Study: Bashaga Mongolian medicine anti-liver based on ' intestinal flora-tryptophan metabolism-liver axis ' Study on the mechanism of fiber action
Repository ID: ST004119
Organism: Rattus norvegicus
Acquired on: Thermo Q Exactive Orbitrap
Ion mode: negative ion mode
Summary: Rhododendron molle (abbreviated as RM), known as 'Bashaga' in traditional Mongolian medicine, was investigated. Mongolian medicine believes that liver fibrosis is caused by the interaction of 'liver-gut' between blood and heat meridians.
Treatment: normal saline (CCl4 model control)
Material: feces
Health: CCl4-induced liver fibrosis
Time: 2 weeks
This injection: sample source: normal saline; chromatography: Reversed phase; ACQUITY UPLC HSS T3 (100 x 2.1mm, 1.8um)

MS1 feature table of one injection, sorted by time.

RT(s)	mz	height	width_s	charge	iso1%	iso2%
334	361.163	8.6e4	9	-	-	-
334	287.223	7.7e4	11	-	-	-
334	307.191	7.6e4	9	-	-	-
334	220.146	6.9e4	9	-	-	-
334	393.101	6.8e4	11	-	-	-
334	418.040	6.0e4	7	-	-	-
334	401.280	6.0e4	7	-	-	-
334	335.223	5.0e4	7	-	-	-
334	301.130	4.8e4	33	-	-	-
334	451.216	4.8e4	13	-	-	-
334	160.024	3.7e4	15	-	-	-
334	169.887	3.3e4	18	-	-	-
334	287.169	3.0e4	11	-	-	-
334	243.196	3.0e4	18	-	-	-
336	473.327	3.6e5	11	1	30	-
336	553.320	2.7e5	24	-	-	-
336	535.200	2.4e5	11	1	31	-
336	489.359	2.0e5	11	1	34	-
336	457.257	1.9e5	9	-	-	-
336	471.242	1.7e5	9	1	38	-
336	279.160	1.1e5	9	-	-	-
336	327.218	1.0e5	26	-	-	-
336	550.110	7.6e4	24	-	-	-
336	463.343	7.5e4	20	1	38	-
336	309.207	6.4e4	18	-	-	-
336	552.108	6.0e4	11	-	-	-
336	419.292	3.9e4	18	-	-	-
336	535.364	3.3e4	13	-	-	-
336	529.283	2.8e4	13	-	-	-
336	126.880	1.9e4	50	-	-	-
336	381.960	1.7e4	15	-	-	-
338	449.328	1.1e5	24	1	37	-
338	349.202	4.9e4	7	-	-	-
338	513.343	4.6e4	11	-	-	-
338	405.195	4.0e4	13	-	-	-
338	242.887	1.9e4	18	-	-	-
338	585.400	1.6e4	22	-	-	-
338	439.270	1.3e4	20	-	-	-
340	387.254	2.6e5	11	1	24	-
340	465.322	9.3e4	11	-	-	-
340	361.205	5.8e4	22	-	-	-
340	381.226	4.5e4	9	-	-	-
340	386.291	3.5e4	15	-	-	-
340	404.846	2.2e4	17	-	-	-
340	224.921	2.1e4	48	-	-	-
342	580.328	3.5e5	13	1	36	-
342	485.327	3.5e5	13	1	38	-
342	363.254	7.6e4	9	-	-	-
342	438.103	7.1e4	9	-	-	-
342	179.935	3.5e4	70	-	-	-
342	333.207	2.4e4	37	-	-	-
345	482.287	2.6e5	9	1	31	-
345	539.305	2.6e5	13	1	32	-
345	383.242	1.7e5	13	-	-	-
345	549.289	1.2e5	11	1	30	-
345	369.173	9.7e4	13	-	-	-
345	415.179	8.8e4	11	-	-	-
345	748.388	8.6e4	7	-	-	-
345	440.119	6.9e4	11	-	-	-
345	325.166	6.1e4	13	-	-	-
345	371.153	5.9e4	9	-	-	-
345	207.138	5.6e4	13	-	-	-
345	476.095	5.1e4	11	-	-	-
345	513.289	4.6e4	44	-	-	-
345	442.116	4.3e4	11	-	-	-
345	458.161	3.6e4	11	-	-	-
345	455.267	3.1e4	18	-	-	-
345	212.987	2.0e4	26	-	-	-
345	479.301	1.9e4	22	-	-	-
347	495.279	7.0e4	17	1	35	-
347	537.215	5.3e4	13	-	-	-
347	404.142	4.5e4	11	-	-	-
347	293.212	3.7e4	11	-	-	-
347	448.315	2.4e4	17	-	-	-
347	355.212	1.9e4	24	-	-	-
347	165.055	1.6e4	15	-	-	-
349	470.012	1.7e5	6	-	-	-
349	472.009	1.5e5	9	-	-	-
349	211.133	7.7e4	26	-	-	-
349	505.353	7.4e4	11	-	-	-
349	423.187	5.6e4	9	-	-	-
349	259.191	4.0e4	13	-	-	-
349	479.338	3.8e4	17	-	-	-
349	281.176	3.3e4	11	-	-	-
349	363.876	2.3e4	11	-	-	-
349	188.861	2.2e4	17	-	-	-
349	123.893	2.1e4	26	-	-	-
349	162.892	2.0e4	41	-	-	-
349	170.870	2.0e4	48	-	-	-
351	536.323	2.2e5	7	1	38	-
351	487.174	1.6e5	11	1	21	-
351	598.192	8.8e4	7	-	-	-
351	541.316	8.7e4	13	-	-	-
351	427.261	4.7e4	11	-	-	-
351	163.003	3.4e4	135	-	-	-
351	637.140	3.2e4	11	-	-	-
351	357.265	2.7e4	11	-	-	-
351	163.022	1.7e4	15	-	-	-
351	287.114	1.6e4	11	-	-	-
351	553.338	1.6e4	24	-	-	-
353	491.210	2.1e5	11	1	22	-
353	509.224	1.9e5	9	-	-	-
353	459.273	1.5e5	15	-	-	-
353	554.124	6.7e4	9	-	-	-
353	531.300	6.2e4	11	-	-	-
353	552.127	6.1e4	11	-	-	-
353	404.247	5.5e4	9	-	-	-
353	534.192	5.1e4	15	-	-	-
353	539.269	4.6e4	13	-	-	-
353	563.268	4.6e4	13	-	-	-
353	743.333	4.0e4	13	-	-	-
353	345.210	3.5e4	9	-	-	-
353	197.816	3.5e4	28	-	-	-
353	559.197	3.2e4	9	-	-	-
353	216.884	1.7e4	28	-	-	-
353	539.216	1.4e4	11	-	-	-
353	242.943	1.3e4	39	-	-	-
356	524.172	1.9e5	9	-	-	-
356	492.234	1.6e5	9	-	-	-
356	417.228	9.4e4	13	-	-	-
356	468.273	7.0e4	13	-	-	-
356	241.911	3.0e4	37	-	-	-
356	351.184	2.8e4	7	-	-	-
356	499.782	1.8e4	19	-	-	-
356	467.301	1.5e4	22	-	-	-
358	389.270	1.7e5	15	-	-	-
358	543.336	6.4e4	6	-	-	-
358	501.322	4.7e4	11	-	-	-
358	117.054	2.8e4	133	-	-	-
358	341.233	2.8e4	11	-	-	-
358	552.308	2.0e4	15	-	-	-
358	137.035	1.8e4	17	-	-	-
358	115.039	1.3e4	17	-	-	-
358	282.841	1.3e4	37	-	-	-
360	485.327	3.9e5	11	1	32	-
360	377.270	1.2e5	9	-	-	-
360	389.201	8.4e4	11	-	-	-
360	210.949	2.4e4	26	-	-	-
360	351.218	2.4e4	9	-	-	-
362	436.247	2.1e5	11	-	-	-
362	144.942	1.5e5	176	-	-	-
362	225.926	1.3e5	54	-	-	-
362	507.333	1.2e5	11	1	30	-
362	512.299	9.4e4	9	-	-	-
362	461.328	7.2e4	37	1	30	-
362	343.285	5.5e4	6	-	-	-
362	158.978	4.8e4	33	-	-	-
362	119.946	4.6e4	24	-	-	-
362	499.308	4.0e4	11	-	-	-
362	626.333	4.0e4	13	-	-	-
362	535.199	3.1e4	15	-	-	-
362	537.252	1.7e4	13	-	-	-
364	115.919	3.8e5	30	-	-	-
364	407.328	2.4e5	7	-	-	-
364	106.040	1.7e5	11	-	-	-
364	176.836	1.6e5	113	-	-	-
364	474.263	1.2e5	13	-	-	-
364	469.296	1.2e5	11	-	-	-
364	219.845	1.2e5	109	-	-	-
364	339.200	9.5e4	124	-	-	-
364	537.343	4.8e4	28	-	-	-
364	197.798	4.7e4	20	-	-	-
364	465.231	4.2e4	9	-	-	-
364	493.317	3.3e4	39	-	-	-
364	527.267	3.2e4	22	-	-	-
364	188.912	3.1e4	70	-	-	-
364	228.820	1.3e4	13	-	-	-
364	258.819	1.2e4	17	-	-	-
364	252.829	1.2e4	13	-	-	-
366	596.323	1.7e5	15	1	41	-
366	322.210	1.6e5	7	-	-	-
366	283.191	1.3e5	9	-	-	-
366	527.304	6.2e4	11	-	-	-
366	511.273	4.5e4	28	-	-	-
366	423.275	2.6e4	30	-	-	-
366	551.268	2.6e4	9	-	-	-
366	159.859	2.3e4	15	-	-	-
366	134.035	2.2e4	28	-	-	-
366	127.002	1.9e4	24	-	-	-
366	270.778	1.4e4	22	-	-	-
369	523.310	3.6e5	11	1	32	-
369	305.176	1.3e5	7	-	-	-
369	154.063	8.7e4	9	-	-	-
369	249.113	5.2e4	13	-	-	-
369	440.268	4.9e4	9	-	-	-
369	363.218	3.3e4	11	-	-	-
369	231.943	2.4e4	15	-	-	-
369	469.316	1.8e4	19	-	-	-
369	164.926	1.5e4	15	-	-	-
369	343.820	1.4e4	22	-	-	-
369	148.942	1.4e4	20	-	-	-
369	571.710	1.4e4	48	-	-	-
369	411.148	1.4e4	11	-	-	-
369	535.364	1.4e4	17	-	-	-
369	194.924	1.3e4	19	-	-	-
371	311.223	3.7e5	22	-	-	-
371	537.289	1.1e5	13	1	33	-
371	562.315	7.9e4	9	-	-	-
371	381.226	5.4e4	17	-	-	-
371	549.289	4.8e4	9	-	-	-
371	387.254	4.6e4	9	-	-	-
371	531.332	3.8e4	9	-	-	-
371	226.909	3.4e4	37	-	-	-
371	326.846	1.9e4	20	-	-	-
371	192.958	1.8e4	13	-	-	-
371	232.931	1.6e4	33	-	-	-
373	342.844	1.0e5	78	-	-	-
373	491.338	5.0e4	17	-	-	-
373	209.833	4.9e4	20	-	-	-
373	404.846	3.5e4	41	-	-	-
373	405.231	3.2e4	11	-	-	-
373	211.921	3.2e4	63	-	-	-
373	184.901	3.0e4	63	-	-	-
373	337.877	3.0e4	35	-	-	-
373	363.876	2.7e4	11	-	-	-
373	175.968	2.4e4	19	-	-	-
373	174.933	2.1e4	24	-	-	-
373	569.313	2.0e4	37	-	-	-
375	708.414	1.7e5	11	1	40	-
375	377.210	1.3e5	11	-	-	-
375	459.312	1.2e5	15	1	41	-
375	483.312	9.9e4	9	-	-	-
375	314.817	9.5e4	74	-	-	-
375	242.900	8.9e4	56	-	-	-
375	388.307	7.6e4	11	-	-	-
375	215.868	5.7e4	41	-	-	-
375	157.862	4.1e4	59	-	-	-
375	316.814	3.7e4	39	-	-	-
375	241.911	3.2e4	13	-	-	-
375	484.790	3.0e4	28	-	-	-
375	340.836	3.0e4	28	-	-	-
375	288.122	2.8e4	50	-	-	-
375	287.798	2.6e4	30	-	-	-
375	125.898	2.5e4	43	-	-	-
375	217.877	2.5e4	15	-	-	-
375	188.941	2.1e4	41	-	-	-
375	217.860	1.7e4	22	-	-	-
375	489.823	1.2e4	20	-	-	-
377	215.165	1.7e5	11	-	-	-
377	621.400	7.1e4	9	-	-	-
377	503.338	6.7e4	9	-	-	-
377	340.203	2.4e4	43	-	-	-
377	105.934	1.9e4	26	-	-	-
379	324.846	3.4e5	56	-	-	-
379	455.317	2.3e5	9	-	-	-
379	262.858	1.4e5	70	-	-	-
379	320.886	1.1e5	89	-	-	-
379	325.854	1.1e5	54	-	-	-
379	352.853	1.0e5	63	-	-	-
379	424.783	9.9e4	26	-	-	-
379	498.784	8.4e4	37	-	-	-
379	468.236	8.2e4	15	-	-	-
379	337.861	7.7e4	17	-	-	-
379	475.343	7.1e4	20	-	-	-
379	413.163	7.1e4	9	-	-	-
379	533.257	6.9e4	9	-	-	-
379	408.788	5.8e4	54	-	-	-
379	639.447	5.6e4	59	1	50	-
379	249.149	5.3e4	7	-	-	-
379	801.374	4.8e4	7	-	-	-
379	306.868	4.3e4	35	-	-	-
379	476.776	4.1e4	17	-	-	-
379	280.869	4.0e4	70	-	-	-
379	100.952	3.7e4	17	-	-	-
379	325.202	3.3e4	11	-	-	-
379	218.868	2.7e4	11	-	-	-
379	381.960	2.7e4	37	-	-	-
379	130.942	1.6e4	22	-	-	-
379	289.796	1.3e4	13	-	-	-
382	124.890	3.6e5	159	-	-	-
382	455.247	3.2e5	11	1	31	15
382	603.262	1.8e5	11	1	37	19
382	467.247	1.4e5	9	1	28	-
382	345.210	1.1e5	13	-	-	-
382	618.174	7.2e4	17	-	-	-
382	120.898	6.9e4	39	-	-	-
382	495.279	6.5e4	9	-	-	-
382	489.194	6.2e4	9	-	-	-
382	215.880	6.2e4	37	-	-	-
382	477.358	6.1e4	28	-	-	-
382	550.187	5.5e4	15	-	-	-
382	341.836	5.1e4	37	-	-	-
382	307.192	4.4e4	13	-	-	-
382	608.217	3.8e4	7	-	-	-
382	513.288	3.7e4	17	-	-	-
382	401.087	3.7e4	22	-	-	-
382	311.169	3.4e4	85	-	-	-
382	279.861	3.2e4	57	-	-	-
382	209.918	2.7e4	44	-	-	-
382	355.849	2.7e4	11	-	-	-
382	479.338	2.5e4	15	-	-	-
382	185.925	2.4e4	81	-	-	-
382	162.892	1.2e4	15	-	-	-
384	301.238	2.2e5	9	-	-	-
384	525.320	1.9e5	11	1	34	-
384	389.200	1.0e5	11	-	-	-
384	266.103	9.2e4	9	-	-	-
384	435.275	7.5e4	11	-	-	-
384	620.251	5.8e4	13	-	-	-
384	482.294	5.2e4	9	-	-	-
384	268.779	3.2e4	30	-	-	-
384	192.932	2.9e4	17	-	-	-
384	233.930	2.4e4	17	-	-	-
386	383.328	1.4e5	6	-	-	-
386	538.314	1.1e5	13	1	31	-
386	259.816	7.3e4	87	-	-	-
386	584.212	7.2e4	11	1	32	-
386	537.324	6.4e4	13	-	-	-
386	507.333	6.3e4	15	-	-	-
386	387.254	4.3e4	13	-	-	-
386	535.240	3.6e4	13	-	-	-
386	335.223	2.9e4	17	-	-	-
386	147.917	2.0e4	26	-	-	-
388	505.353	2.9e5	9	1	30	-
388	759.431	2.7e5	9	1	46	-
388	487.343	1.8e5	15	-	-	-
388	622.186	8.9e4	6	-	-	-
388	620.191	8.5e4	11	-	-	-
388	312.226	7.2e4	9	-	-	-
388	191.107	7.1e4	41	-	-	-
388	295.736	6.3e4	22	-	-	-
388	449.291	5.7e4	13	-	-	-
388	322.851	4.7e4	50	-	-	-
388	611.230	4.6e4	13	-	-	-
388	145.922	3.5e4	17	-	-	-
388	425.291	3.4e4	37	-	-	-
388	453.786	3.3e4	30	-	-	-
388	268.824	1.5e4	20	-	-	-
388	328.827	1.4e4	11	-	-	-
388	296.839	1.4e4	13	-	-	-
388	188.861	1.2e4	22	-	-	-
390	255.822	2.3e5	124	-	-	-
390	257.819	2.1e5	155	-	-	-
390	549.289	1.2e5	11	-	-	-
390	216.013	9.9e4	279	-	-	-
390	125.872	9.3e4	67	-	-	-
390	127.869	6.1e4	26	-	-	-
390	445.296	6.1e4	9	-	-	-
390	251.846	5.3e4	48	-	-	-
390	232.858	5.1e4	24	-	-	-
390	285.952	4.4e4	17	-	-	-
390	539.358	3.7e4	15	-	-	-
390	130.040	2.7e4	35	-	-	-
390	344.865	2.5e4	24	-	-	-
390	229.144	2.3e4	15	-	-	-
390	189.865	2.2e4	54	-	-	-
390	326.903	2.1e4	43	-	-	-
390	515.773	2.0e4	15	-	-	-
390	245.903	1.9e4	48	-	-	-
390	316.870	1.9e4	17	-	-	-
390	494.790	1.7e4	41	-	-	-
390	246.895	1.7e4	15	-	-	-
392	170.883	3.3e5	172	-	-	-
392	149.912	3.0e5	81	-	-	-
392	103.919	2.9e5	87	-	-	-
392	899.512	2.4e5	11	-	-	-
392	641.463	2.3e5	33	1	31	9
392	581.169	2.3e5	11	1	22	-
392	193.910	1.5e5	102	-	-	-
392	497.295	1.5e5	17	1	35	-
392	496.221	1.5e5	9	-	-	-
392	188.894	1.3e5	200	-	-	-
392	178.833	1.3e5	165	-	-	-
392	171.019	1.2e5	240	-	-	-
392	760.388	1.2e5	9	-	-	-
392	568.220	1.0e5	9	-	-	-
392	249.849	1.0e5	46	-	-	-
392	608.218	8.7e4	11	-	-	-
392	217.865	6.5e4	20	-	-	-
392	591.228	6.3e4	13	-	-	-
392	145.930	6.2e4	35	-	-	-
392	180.830	5.6e4	63	-	-	-
392	109.565	5.4e4	13	-	-	-
392	391.216	5.2e4	9	-	-	-
392	173.925	4.3e4	22	-	-	-
392	225.897	4.2e4	20	-	-	-
392	299.824	4.2e4	43	-	-	-
392	244.896	4.2e4	28	-	-	-
392	701.107	4.1e4	9	-	-	-
392	523.272	2.3e4	17	-	-	-
392	298.835	1.9e4	15	-	-	-
392	492.109	1.9e4	15	-	-	-
392	369.843	1.8e4	33	-	-	-
392	112.003	1.5e4	17	-	-	-
392	260.863	1.5e4	13	-	-	-
392	212.987	1.5e4	20	-	-	-
392	151.039	1.5e4	28	-	-	-
392	163.896	1.3e4	33	-	-	-
395	239.903	3.2e5	111	-	-	-
395	241.216	1.9e5	9	-	-	-
395	555.177	1.8e5	9	-	-	-
395	684.116	1.5e5	9	-	-	-
395	606.174	1.3e5	9	-	-	-
395	493.354	1.2e5	9	-	-	-
395	574.237	1.1e5	11	-	-	-
395	536.192	8.9e4	13	-	-	-
395	528.157	8.9e4	11	-	-	-
395	584.192	8.5e4	20	-	-	-
395	370.839	8.4e4	39	-	-	-
395	579.190	7.6e4	15	-	-	-
